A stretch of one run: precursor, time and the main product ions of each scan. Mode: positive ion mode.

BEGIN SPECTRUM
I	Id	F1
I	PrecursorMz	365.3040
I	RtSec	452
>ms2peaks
133.100 3%
158.964 3%
175.131 2%
187.126 2%
189.008 2%
190.023 3%
203.053 2%
317.296 2%
319.037 2%
326.919 2%
339.222 2%
347.301 3%
360.993 2%
363.289 33%
365.303 100%
END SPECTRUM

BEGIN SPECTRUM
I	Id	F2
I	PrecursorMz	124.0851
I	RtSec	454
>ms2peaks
83.061 6%
115.962 3%
116.971 3%
124.087 100%
END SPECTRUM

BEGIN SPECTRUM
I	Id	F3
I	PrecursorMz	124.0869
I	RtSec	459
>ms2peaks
123.089 16%
124.087 100%
END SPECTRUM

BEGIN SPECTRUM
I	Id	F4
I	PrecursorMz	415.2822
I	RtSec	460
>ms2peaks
90.977 9%
113.061 9%
123.041 6%
131.051 9%
145.105 7%
151.075 48%
153.165 7%
159.938 12%
178.085 10%
178.977 6%
181.197 8%
191.105 9%
201.161 7%
205.103 8%
221.154 7%
268.144 10%
324.802 7%
327.234 34%
329.239 6%
353.256 6%
363.310 7%
415.287 100%
END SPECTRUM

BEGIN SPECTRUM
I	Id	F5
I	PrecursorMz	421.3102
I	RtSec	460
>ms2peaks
80.949 6%
137.049 8%
148.005 6%
155.061 7%
180.995 8%
203.046 7%
207.141 5%
211.014 8%
216.930 7%
231.031 7%
244.843 7%
303.126 10%
339.908 16%
349.179 6%
377.228 10%
382.324 10%
387.161 5%
418.380 6%
418.822 6%
421.311 100%
END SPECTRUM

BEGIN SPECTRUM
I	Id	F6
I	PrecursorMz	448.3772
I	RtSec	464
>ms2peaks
82.072 5%
87.045 5%
185.127 5%
186.009 6%
190.921 5%
224.060 5%
224.103 8%
233.192 6%
238.160 5%
261.103 5%
339.347 10%
404.961 5%
405.371 4%
411.222 5%
445.413 5%
446.039 6%
446.238 11%
446.367 4%
448.375 100%
END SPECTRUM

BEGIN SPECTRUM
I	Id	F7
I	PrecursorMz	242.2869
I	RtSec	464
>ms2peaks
151.153 100%
208.109 56%
END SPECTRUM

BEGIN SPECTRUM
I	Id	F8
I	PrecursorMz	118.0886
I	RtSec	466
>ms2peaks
94.943 3%
118.086 100%
END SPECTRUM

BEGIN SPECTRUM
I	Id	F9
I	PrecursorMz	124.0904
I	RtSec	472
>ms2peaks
83.058 2%
115.963 4%
122.088 3%
124.087 100%
END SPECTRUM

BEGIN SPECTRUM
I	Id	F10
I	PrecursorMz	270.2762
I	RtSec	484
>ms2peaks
84.081 8%
124.084 6%
131.002 6%
151.072 4%
160.086 4%
233.034 5%
250.098 5%
270.280 100%
END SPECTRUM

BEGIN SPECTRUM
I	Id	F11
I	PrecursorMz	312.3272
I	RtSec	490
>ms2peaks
82.949 6%
91.042 7%
149.064 5%
161.966 4%
184.885 7%
187.089 3%
191.189 5%
194.017 4%
202.098 5%
216.879 6%
223.135 5%
233.123 4%
252.877 4%
253.095 5%
268.189 4%
269.970 4%
270.286 3%
293.286 4%
296.170 6%
312.324 100%
END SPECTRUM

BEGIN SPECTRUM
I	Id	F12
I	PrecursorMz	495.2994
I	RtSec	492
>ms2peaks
133.084 8%
184.886 5%
189.005 4%
193.046 4%
233.172 4%
239.089 3%
244.995 5%
247.246 3%
285.133 7%
309.133 4%
337.101 4%
357.935 4%
371.160 6%
412.681 6%
425.922 5%
426.990 5%
478.231 3%
480.499 4%
493.425 5%
495.304 100%
END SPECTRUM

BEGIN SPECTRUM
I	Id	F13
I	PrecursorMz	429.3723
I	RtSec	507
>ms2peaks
90.978 4%
144.087 5%
145.046 5%
152.003 5%
162.097 6%
165.069 5%
183.042 6%
184.128 4%
189.130 5%
226.944 6%
263.820 5%
283.245 6%
323.796 5%
366.180 5%
389.288 7%
398.336 6%
409.379 6%
409.416 6%
411.367 8%
427.235 9%
427.307 34%
429.370 100%
END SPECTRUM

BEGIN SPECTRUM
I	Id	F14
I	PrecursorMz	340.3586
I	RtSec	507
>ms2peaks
80.950 10%
97.105 10%
139.148 6%
155.074 9%
169.981 5%
178.127 6%
216.127 6%
264.268 6%
277.042 7%
319.744 9%
338.124 8%
338.335 8%
340.361 100%
END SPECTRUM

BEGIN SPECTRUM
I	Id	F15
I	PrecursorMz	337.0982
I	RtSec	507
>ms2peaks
83.087 78%
100.073 36%
125.132 34%
141.165 62%
169.032 44%
184.881 38%
193.079 34%
196.862 46%
268.259 48%
280.183 48%
294.847 100%
311.202 44%
313.802 44%
317.306 34%
321.315 38%
327.908 46%
END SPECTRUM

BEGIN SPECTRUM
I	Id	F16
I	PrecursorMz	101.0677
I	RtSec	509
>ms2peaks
79.935 3%
83.091 6%
89.004 18%
101.071 100%
END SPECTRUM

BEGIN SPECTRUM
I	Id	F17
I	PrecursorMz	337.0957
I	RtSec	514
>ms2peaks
98.099 44%
109.099 100%
121.106 60%
127.034 52%
149.125 37%
188.044 35%
193.118 50%
219.869 33%
256.264 56%
265.150 44%
322.328 50%
335.175 35%
335.216 54%
335.257 54%
335.310 88%
END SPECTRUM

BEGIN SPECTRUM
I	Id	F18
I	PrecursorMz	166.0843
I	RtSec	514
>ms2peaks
122.055 5%
124.087 100%
125.079 12%
148.089 6%
148.110 4%
END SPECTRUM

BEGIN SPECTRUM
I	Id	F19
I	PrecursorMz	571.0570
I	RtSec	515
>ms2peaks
82.945 9%
175.141 9%
184.890 14%
198.191 8%
211.042 10%
215.150 9%
228.098 11%
244.161 9%
251.148 10%
267.170 9%
281.223 10%
284.846 8%
400.277 11%
445.713 9%
523.533 9%
553.351 10%
555.518 9%
557.521 10%
568.376 10%
568.585 15%
569.335 12%
571.056 100%
END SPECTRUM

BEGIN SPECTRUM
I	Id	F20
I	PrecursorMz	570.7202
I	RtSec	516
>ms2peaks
82.944 8%
117.088 13%
160.968 9%
185.885 7%
186.124 8%
189.174 7%
209.068 7%
215.148 10%
226.946 6%
245.110 7%
273.154 7%
284.780 7%
379.150 7%
413.335 8%
483.761 9%
551.714 8%
555.515 9%
567.413 7%
568.408 9%
568.571 25%
568.830 7%
570.719 100%
END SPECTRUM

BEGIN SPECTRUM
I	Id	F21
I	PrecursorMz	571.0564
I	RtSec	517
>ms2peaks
81.033 5%
117.092 5%
172.101 3%
176.074 3%
184.077 4%
199.150 3%
215.149 6%
244.169 4%
282.276 4%
284.298 3%
290.968 3%
291.182 3%
301.284 4%
302.706 3%
305.995 4%
357.882 4%
444.364 4%
495.419 3%
568.586 3%
569.436 6%
569.549 4%
571.056 100%
END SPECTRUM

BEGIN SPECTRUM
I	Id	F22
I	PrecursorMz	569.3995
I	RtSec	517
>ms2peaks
80.947 60%
135.116 57%
152.080 81%
157.100 67%
173.024 60%
215.144 88%
268.271 100%
283.280 62%
284.813 57%
311.213 62%
318.261 57%
331.235 62%
367.025 79%
418.798 69%
427.161 74%
427.275 67%
429.288 79%
438.287 60%
447.140 71%
500.867 57%
503.826 62%
524.419 60%
END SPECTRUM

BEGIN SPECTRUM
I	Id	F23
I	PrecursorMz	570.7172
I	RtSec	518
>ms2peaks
81.031 7%
117.092 8%
123.040 3%
175.130 7%
180.910 3%
184.888 4%
186.129 3%
190.880 5%
200.123 4%
203.120 4%
218.953 3%
228.818 5%
244.165 4%
274.803 4%
306.195 3%
353.794 6%
395.758 3%
553.417 3%
555.362 4%
568.579 7%
568.848 4%
570.719 100%
END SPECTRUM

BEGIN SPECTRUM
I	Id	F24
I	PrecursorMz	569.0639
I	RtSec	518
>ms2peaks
101.070 51%
117.091 88%
181.121 76%
202.011 59%
203.060 71%
215.146 100%
244.147 98%
253.126 69%
299.319 53%
310.314 96%
331.193 63%
340.007 65%
347.717 63%
424.722 59%
437.281 57%
487.333 76%
498.996 53%
532.739 78%
552.390 57%
552.531 49%
553.496 51%
564.787 69%
END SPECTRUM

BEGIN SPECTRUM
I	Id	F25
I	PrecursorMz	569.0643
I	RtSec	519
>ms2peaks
81.070 57%
90.975 61%
175.131 53%
233.174 67%
247.216 63%
281.292 49%
282.288 100%
283.281 49%
310.299 53%
311.201 71%
311.313 69%
312.321 84%
353.787 51%
537.801 61%
553.416 51%
553.759 71%
554.463 65%
566.511 55%
566.558 82%
567.272 55%
567.328 71%
567.384 57%
END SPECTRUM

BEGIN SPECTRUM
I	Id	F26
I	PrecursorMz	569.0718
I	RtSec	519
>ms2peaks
81.030 52%
115.074 48%
117.094 47%
157.106 45%
162.909 55%
164.923 47%
175.129 66%
215.145 79%
239.012 40%
247.836 45%
283.290 58%
284.816 100%
288.151 48%
291.219 98%
310.306 87%
311.256 40%
326.311 50%
467.001 63%
497.172 45%
505.346 42%
546.864 47%
565.246 63%
END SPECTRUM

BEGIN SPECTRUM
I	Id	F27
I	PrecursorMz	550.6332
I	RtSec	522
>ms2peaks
117.090 2%
142.934 2%
151.852 2%
158.967 2%
175.141 2%
223.149 2%
255.986 2%
265.243 2%
266.967 2%
282.282 2%
295.897 2%
298.346 5%
299.363 2%
329.320 2%
353.809 2%
366.168 2%
530.754 2%
536.537 2%
544.777 2%
547.378 2%
548.353 5%
550.630 100%
END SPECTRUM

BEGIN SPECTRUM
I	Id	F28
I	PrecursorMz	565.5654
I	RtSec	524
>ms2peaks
87.045 10%
134.062 10%
136.070 8%
175.131 8%
184.886 20%
226.951 18%
244.167 10%
268.269 13%
281.293 13%
282.279 37%
284.818 24%
302.709 15%
309.328 11%
310.313 46%
313.212 13%
327.335 15%
352.794 11%
523.959 10%
539.981 13%
563.345 15%
563.379 25%
565.573 100%
END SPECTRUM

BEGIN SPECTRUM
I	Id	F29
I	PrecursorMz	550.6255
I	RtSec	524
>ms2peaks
175.129 2%
190.905 2%
216.918 4%
239.143 2%
250.195 2%
257.744 3%
284.817 2%
298.346 5%
299.322 2%
343.182 2%
351.230 2%
380.037 2%
444.736 2%
509.790 2%
519.484 2%
540.938 3%
544.825 2%
547.397 3%
547.456 2%
548.354 3%
548.468 3%
550.630 100%
END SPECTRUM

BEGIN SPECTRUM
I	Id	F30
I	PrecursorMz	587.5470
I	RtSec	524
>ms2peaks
117.090 21%
151.112 11%
162.992 8%
177.050 8%
179.117 8%
184.888 13%
185.890 8%
195.096 8%
253.287 7%
264.184 7%
277.157 7%
284.812 17%
288.839 8%
302.149 7%
302.819 10%
335.330 7%
343.158 9%
466.246 10%
496.838 7%
584.493 7%
585.897 7%
587.544 100%
END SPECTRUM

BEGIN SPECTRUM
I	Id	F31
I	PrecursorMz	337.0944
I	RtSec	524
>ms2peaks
81.070 36%
132.986 32%
153.047 25%
169.033 34%
182.902 24%
245.109 24%
282.862 29%
292.256 22%
297.202 25%
318.297 57%
335.169 21%
335.217 100%
END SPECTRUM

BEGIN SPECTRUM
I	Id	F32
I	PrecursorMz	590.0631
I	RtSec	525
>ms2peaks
80.949 8%
101.071 5%
117.091 5%
184.890 9%
186.122 9%
264.269 6%
302.135 5%
331.154 8%
343.171 10%
352.898 8%
384.079 6%
447.294 5%
455.031 5%
456.840 6%
521.049 5%
546.662 10%
576.561 6%
578.392 6%
587.548 100%
588.384 6%
588.552 63%
590.067 62%
END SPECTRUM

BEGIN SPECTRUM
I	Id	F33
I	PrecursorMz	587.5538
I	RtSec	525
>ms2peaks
81.030 5%
99.081 4%
123.120 5%
140.073 4%
184.892 6%
190.902 5%
226.948 5%
234.176 5%
248.858 9%
282.971 5%
301.153 10%
310.200 4%
312.834 4%
316.845 4%
398.131 4%
404.763 4%
430.736 6%
491.244 6%
511.062 5%
568.756 4%
584.904 4%
587.549 100%
END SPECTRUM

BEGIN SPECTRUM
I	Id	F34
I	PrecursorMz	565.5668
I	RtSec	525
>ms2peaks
82.949 8%
158.964 13%
162.923 9%
184.887 8%
200.957 11%
217.913 13%
226.948 8%
281.301 25%
282.285 100%
283.283 16%
299.311 17%
300.306 13%
309.328 12%
310.313 54%
311.315 20%
326.878 9%
327.335 39%
352.801 9%
382.771 9%
563.263 12%
563.378 10%
565.571 60%
END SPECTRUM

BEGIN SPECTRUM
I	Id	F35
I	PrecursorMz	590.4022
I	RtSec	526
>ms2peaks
81.032 9%
117.091 11%
184.889 8%
186.123 7%
233.174 7%
264.275 7%
282.281 7%
284.809 7%
286.855 6%
321.127 7%
343.166 6%
344.905 6%
473.030 7%
574.400 7%
576.572 13%
587.501 18%
587.550 98%
588.293 7%
588.339 9%
588.393 8%
588.557 42%
590.402 100%
END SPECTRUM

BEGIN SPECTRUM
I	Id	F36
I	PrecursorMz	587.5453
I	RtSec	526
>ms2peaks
80.947 9%
81.069 5%
90.976 6%
119.107 3%
184.889 9%
226.934 4%
233.172 4%
247.830 6%
250.827 4%
267.849 4%
282.803 3%
284.805 6%
343.161 5%
363.390 4%
370.778 4%
380.249 4%
403.270 6%
453.096 4%
487.352 6%
555.605 4%
584.568 3%
587.552 100%
END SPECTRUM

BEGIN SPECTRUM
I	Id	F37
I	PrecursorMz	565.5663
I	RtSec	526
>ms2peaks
109.102 5%
153.979 5%
157.103 5%
184.887 9%
185.891 8%
214.137 6%
226.950 6%
282.214 5%
282.242 8%
282.281 77%
283.276 7%
299.204 5%
299.297 12%
300.276 6%
300.310 8%
310.313 100%
311.314 19%
313.274 6%
369.197 8%
546.555 7%
563.380 20%
565.562 61%
END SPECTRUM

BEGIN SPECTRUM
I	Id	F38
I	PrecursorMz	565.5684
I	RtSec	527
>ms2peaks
118.095 7%
138.911 8%
175.130 16%
184.893 10%
226.955 11%
281.241 7%
282.281 100%
283.286 25%
284.811 7%
299.309 34%
300.309 9%
310.312 100%
311.310 23%
320.093 8%
327.338 33%
338.193 7%
495.327 8%
552.559 8%
563.335 8%
563.372 23%
563.502 9%
565.572 99%
END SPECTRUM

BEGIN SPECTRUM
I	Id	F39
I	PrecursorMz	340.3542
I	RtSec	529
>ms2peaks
107.959 10%
131.070 10%
172.983 7%
184.892 7%
190.904 6%
271.122 7%
274.949 5%
281.061 6%
293.136 4%
324.298 5%
338.347 10%
340.357 100%
END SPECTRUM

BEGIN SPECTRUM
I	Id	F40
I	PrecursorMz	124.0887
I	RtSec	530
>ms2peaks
82.062 1%
83.059 1%
101.949 1%
107.063 1%
116.969 1%
124.086 100%
END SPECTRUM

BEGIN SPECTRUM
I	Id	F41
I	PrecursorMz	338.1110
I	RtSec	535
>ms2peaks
83.048 61%
130.064 70%
172.078 73%
212.197 82%
213.115 73%
245.123 58%
269.867 70%
270.979 76%
336.142 73%
336.196 100%
END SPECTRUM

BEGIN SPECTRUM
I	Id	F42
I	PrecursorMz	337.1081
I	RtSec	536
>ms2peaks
160.086 5%
169.036 3%
172.074 5%
185.892 3%
198.020 3%
214.875 5%
241.103 3%
281.169 4%
312.193 5%
335.225 3%
337.104 100%
END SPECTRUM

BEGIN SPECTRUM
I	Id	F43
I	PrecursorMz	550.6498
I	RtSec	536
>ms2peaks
84.924 12%
90.975 15%
147.998 11%
164.154 13%
190.905 13%
191.182 13%
209.071 13%
212.102 11%
218.066 11%
219.212 15%
251.244 13%
262.251 29%
284.075 14%
298.346 100%
321.151 13%
354.800 11%
371.744 20%
388.137 15%
529.456 13%
531.476 15%
536.456 14%
547.338 12%
END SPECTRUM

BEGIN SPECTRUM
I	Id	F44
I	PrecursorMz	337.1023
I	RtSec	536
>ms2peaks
103.077 3%
107.970 2%
124.088 3%
129.069 3%
133.027 4%
137.135 4%
142.939 3%
156.137 3%
187.115 3%
201.867 3%
215.064 4%
238.103 3%
269.130 5%
275.158 5%
278.144 3%
291.117 2%
297.194 4%
335.320 5%
337.104 100%
END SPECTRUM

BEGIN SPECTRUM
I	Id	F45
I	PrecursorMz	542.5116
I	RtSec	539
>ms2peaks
87.979 6%
95.085 8%
135.085 6%
155.123 5%
166.057 5%
184.889 10%
227.955 5%
252.264 7%
266.281 5%
270.282 8%
284.291 6%
300.826 7%
326.305 5%
336.831 5%
375.181 5%
456.835 5%
506.499 8%
524.463 6%
524.506 48%
525.511 18%
540.540 7%
542.517 100%
END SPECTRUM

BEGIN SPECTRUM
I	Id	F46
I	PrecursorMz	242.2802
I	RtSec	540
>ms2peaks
85.100 100%
139.048 36%
184.889 51%
218.860 41%
219.986 22%
233.901 22%
235.920 21%
END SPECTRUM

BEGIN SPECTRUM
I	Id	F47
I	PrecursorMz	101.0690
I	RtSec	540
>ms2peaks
98.008 6%
101.069 100%
END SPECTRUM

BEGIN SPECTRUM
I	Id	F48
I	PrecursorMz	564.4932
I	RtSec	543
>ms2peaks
90.974 8%
109.005 5%
158.963 17%
226.956 9%
264.969 6%
281.297 8%
282.279 100%
283.265 6%
283.287 9%
284.812 7%
299.314 6%
309.328 19%
310.312 73%
311.311 21%
327.339 18%
328.332 9%
440.240 6%
561.345 24%
561.407 6%
562.400 5%
562.483 9%
564.493 24%
END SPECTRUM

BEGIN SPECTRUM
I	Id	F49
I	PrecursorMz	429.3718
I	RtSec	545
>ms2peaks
85.026 3%
90.975 12%
135.082 3%
149.066 3%
149.098 4%
158.962 3%
163.102 5%
165.091 35%
166.095 3%
169.035 3%
177.091 9%
178.093 3%
191.109 9%
202.165 3%
205.123 5%
226.952 13%
229.167 3%
233.154 3%
427.216 5%
427.261 3%
427.300 10%
429.370 100%
END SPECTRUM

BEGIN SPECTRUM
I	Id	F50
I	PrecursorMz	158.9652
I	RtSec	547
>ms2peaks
90.976 100%
116.033 7%
117.947 5%
135.967 7%
144.053 8%
END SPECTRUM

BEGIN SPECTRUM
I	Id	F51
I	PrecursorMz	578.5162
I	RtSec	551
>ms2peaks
80.937 6%
115.071 6%
127.970 7%
166.905 6%
179.140 6%
188.077 6%
213.140 7%
236.240 6%
279.237 7%
297.243 6%
313.118 6%
345.042 6%
361.788 6%
386.753 6%
437.014 6%
445.166 6%
502.693 7%
565.694 7%
575.410 30%
575.523 9%
576.418 21%
578.512 100%
END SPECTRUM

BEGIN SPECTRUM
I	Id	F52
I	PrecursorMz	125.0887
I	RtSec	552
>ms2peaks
83.057 9%
84.060 7%
96.081 5%
101.950 4%
107.060 4%
125.089 100%
END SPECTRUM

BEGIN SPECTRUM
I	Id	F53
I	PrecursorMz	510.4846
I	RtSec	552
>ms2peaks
80.946 4%
203.773 4%
216.922 6%
219.209 4%
236.203 5%
236.238 53%
252.267 6%
254.247 9%
264.269 83%
265.269 17%
282.267 4%
345.158 4%
371.162 4%
399.939 4%
462.478 5%
474.462 13%
475.481 6%
492.397 5%
492.477 100%
493.475 32%
494.483 10%
508.364 4%
END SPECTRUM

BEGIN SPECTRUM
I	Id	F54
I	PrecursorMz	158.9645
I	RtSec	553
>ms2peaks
90.953 10%
90.976 100%
91.964 7%
END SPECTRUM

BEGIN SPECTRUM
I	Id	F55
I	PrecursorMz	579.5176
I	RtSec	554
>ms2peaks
80.949 7%
87.044 9%
108.079 8%
122.022 9%
172.985 9%
211.135 10%
216.923 12%
243.231 8%
243.940 8%
244.093 8%
258.165 8%
299.196 10%
299.304 8%
342.763 11%
344.757 9%
384.090 8%
412.133 8%
505.255 8%
576.406 13%
577.399 15%
577.498 21%
579.509 100%
END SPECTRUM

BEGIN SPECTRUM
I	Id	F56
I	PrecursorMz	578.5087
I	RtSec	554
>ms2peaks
81.030 3%
101.070 3%
158.964 3%
184.883 5%
200.137 3%
216.922 3%
221.081 3%
226.947 4%
226.970 3%
250.929 3%
297.133 3%
308.956 3%
342.782 3%
344.773 4%
413.185 3%
417.253 3%
423.852 4%
490.100 3%
575.407 19%
576.422 3%
576.494 6%
578.512 100%
END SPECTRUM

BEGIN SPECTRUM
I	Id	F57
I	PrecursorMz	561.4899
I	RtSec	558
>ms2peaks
80.946 17%
87.979 9%
90.977 24%
158.963 44%
182.896 10%
184.890 11%
189.013 8%
190.902 10%
226.951 40%
264.277 18%
310.307 33%
333.273 10%
397.205 10%
492.915 12%
540.518 10%
544.499 25%
558.494 20%
558.534 16%
559.331 25%
559.382 51%
559.506 52%
561.489 100%
END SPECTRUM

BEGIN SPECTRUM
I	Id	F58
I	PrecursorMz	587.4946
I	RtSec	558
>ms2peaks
80.948 85%
90.974 72%
97.072 80%
169.040 48%
184.892 63%
190.904 83%
216.920 100%
226.938 46%
249.874 63%
250.809 46%
305.239 46%
316.844 43%
399.200 59%
409.931 52%
422.082 52%
527.426 48%
569.415 61%
583.590 61%
584.391 52%
584.538 43%
585.341 50%
585.491 44%
END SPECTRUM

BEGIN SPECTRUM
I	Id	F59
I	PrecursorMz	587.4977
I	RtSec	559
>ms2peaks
80.947 20%
90.976 44%
161.017 17%
190.896 25%
217.942 15%
226.949 30%
248.862 28%
248.935 15%
248.979 15%
253.124 23%
261.909 15%
284.813 51%
299.140 35%
311.294 17%
352.796 27%
352.891 26%
365.051 15%
455.225 16%
469.027 15%
553.355 15%
584.506 100%
585.494 29%
END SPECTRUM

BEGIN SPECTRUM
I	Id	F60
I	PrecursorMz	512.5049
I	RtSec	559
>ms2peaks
90.980 10%
95.084 11%
133.087 12%
142.934 10%
169.028 10%
175.958 13%
184.896 13%
190.030 10%
206.078 11%
216.920 14%
242.248 19%
243.943 14%
252.275 21%
270.277 41%
275.877 9%
284.806 10%
340.300 10%
343.131 10%
353.859 10%
494.495 100%
495.495 15%
512.511 82%
END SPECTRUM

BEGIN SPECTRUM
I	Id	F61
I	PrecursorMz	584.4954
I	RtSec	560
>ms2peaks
87.970 9%
88.074 9%
123.038 11%
177.051 8%
177.120 8%
193.127 9%
217.026 9%
235.173 8%
248.859 10%
262.863 8%
263.960 8%
265.247 15%
311.307 9%
311.866 8%
333.286 8%
371.943 12%
455.886 9%
516.814 12%
564.535 10%
582.370 34%
582.872 66%
584.498 100%
END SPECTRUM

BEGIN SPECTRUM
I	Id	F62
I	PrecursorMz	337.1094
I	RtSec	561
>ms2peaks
113.132 41%
116.993 45%
121.099 36%
152.008 89%
157.130 52%
162.108 30%
168.952 36%
169.034 100%
170.029 31%
181.066 34%
252.960 30%
269.134 41%
273.115 41%
274.988 33%
277.132 36%
279.144 34%
290.035 34%
319.160 36%
321.319 33%
335.163 42%
335.182 52%
335.225 48%
END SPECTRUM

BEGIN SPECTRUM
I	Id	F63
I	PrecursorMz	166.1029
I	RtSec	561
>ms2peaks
80.942 5%
83.059 10%
84.075 8%
85.035 6%
109.005 7%
111.997 9%
120.980 3%
124.086 100%
125.078 17%
147.931 4%
148.087 5%
149.108 8%
END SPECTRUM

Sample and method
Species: Homo sapiens
Instrument: impact
Study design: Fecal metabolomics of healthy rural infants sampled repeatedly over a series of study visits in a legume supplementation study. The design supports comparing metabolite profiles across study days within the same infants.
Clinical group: healthy
Extract: ethanol-water (9:1)
Method: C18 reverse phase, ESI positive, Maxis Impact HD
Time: day 18
Material: feces
Title: Malawi Legume Study
Keywords: Stool, metabolomics
Accession: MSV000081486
